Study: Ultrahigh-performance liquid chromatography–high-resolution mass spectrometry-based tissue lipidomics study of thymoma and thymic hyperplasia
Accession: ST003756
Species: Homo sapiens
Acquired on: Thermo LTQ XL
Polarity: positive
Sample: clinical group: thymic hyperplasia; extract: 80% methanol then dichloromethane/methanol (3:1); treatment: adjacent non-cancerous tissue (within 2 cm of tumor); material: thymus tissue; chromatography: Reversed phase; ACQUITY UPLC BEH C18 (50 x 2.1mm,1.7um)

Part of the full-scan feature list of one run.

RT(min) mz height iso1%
8.10 734.328 1.9e4 100
8.10 734.342 1.9e4 95
8.10 735.141 1.5e4 196
8.10 682.515 1.4e4 -
8.10 778.574 1.3e4 -
8.10 735.010 1.2e4 126
8.10 736.905 1.1e4 -
8.10 734.144 1.1e4 -
8.12 183.645 6.7e4 15
8.12 735.502 4.0e4 -
8.12 750.560 3.4e4 -
8.12 735.438 2.9e4 -
8.12 734.245 2.4e4 48
8.12 734.907 2.0e4 114
8.12 734.258 1.8e4 64
8.12 735.021 1.6e4 98
8.12 734.970 1.4e4 107
8.12 629.526 1.3e4 -
8.12 732.561 1.3e4 -
8.12 734.128 1.3e4 -
8.12 760.241 1.2e4 -
8.13 798.599 8.3e4 59
8.13 734.479 6.0e4 49
8.13 200.174 4.3e4 -
8.13 735.479 3.7e4 -
8.13 183.896 3.3e4 -
8.13 429.386 2.9e4 -
8.13 781.591 2.7e4 -
8.13 734.290 2.4e4 115
8.13 759.070 2.4e4 -
8.13 734.276 2.3e4 127
8.13 734.316 1.9e4 106
8.13 734.878 1.6e4 82
8.13 618.315 1.6e4 -
8.13 756.588 1.6e4 -
8.13 241.531 1.5e4 -
8.13 735.148 1.4e4 -
8.13 754.563 1.3e4 -
8.13 740.387 1.3e4 -
8.13 735.123 1.1e4 188
8.15 734.487 5.6e4 52
8.15 734.802 3.0e4 -
8.15 735.338 1.8e4 -
8.15 735.263 1.7e4 118
8.15 735.225 1.7e4 115
8.15 734.222 1.5e4 -
8.15 737.177 1.0e4 -
8.16 734.529 9.6e4 -
8.16 734.449 5.3e4 -
8.16 734.493 5.2e4 -
8.16 761.514 4.9e4 -
8.16 166.019 3.3e4 -
8.16 734.403 3.2e4 140
8.16 734.417 3.1e4 71
8.16 734.366 2.9e4 196
8.16 166.130 2.1e4 -
8.16 629.499 1.5e4 -
8.17 760.452 5.3e4 78
8.17 735.622 4.3e4 -
8.17 186.854 3.1e4 -
8.17 198.227 1.6e4 -
8.17 186.976 1.5e4 -
8.19 200.171 2.1e4 -
8.19 764.612 1.4e4 -
8.19 762.399 1.1e4 -
8.20 760.838 3.2e4 -
8.20 761.442 3.0e4 -
8.20 761.425 2.7e4 -
8.20 760.208 2.0e4 -
8.20 761.196 1.7e4 -
8.22 760.887 3.3e4 -
8.22 168.910 2.7e4 -
8.22 800.689 2.4e4 -
8.22 760.272 2.3e4 -
8.22 760.965 2.3e4 127
8.22 564.534 2.3e4 -
8.22 760.939 2.0e4 124
8.22 198.389 1.5e4 -
8.22 763.333 1.1e4 -
8.23 190.149 7.9e4 15
8.23 200.175 4.9e4 -
8.23 760.373 3.9e4 188
8.23 760.815 3.4e4 69
8.23 760.285 3.2e4 130
8.23 760.871 3.2e4 -
8.23 761.479 2.9e4 -
8.23 760.350 2.8e4 109
8.23 760.901 2.7e4 75
8.23 761.204 2.0e4 147
8.23 761.221 2.0e4 149
8.23 844.536 1.8e4 -
8.25 761.536 7.3e4 -
8.25 761.486 3.7e4 -
8.25 760.893 3.7e4 94
8.25 760.332 2.7e4 115
8.25 768.567 2.7e4 -
8.25 760.248 2.5e4 62
8.25 760.950 2.4e4 114
8.25 730.540 1.6e4 -
8.26 198.309 6.9e4 -
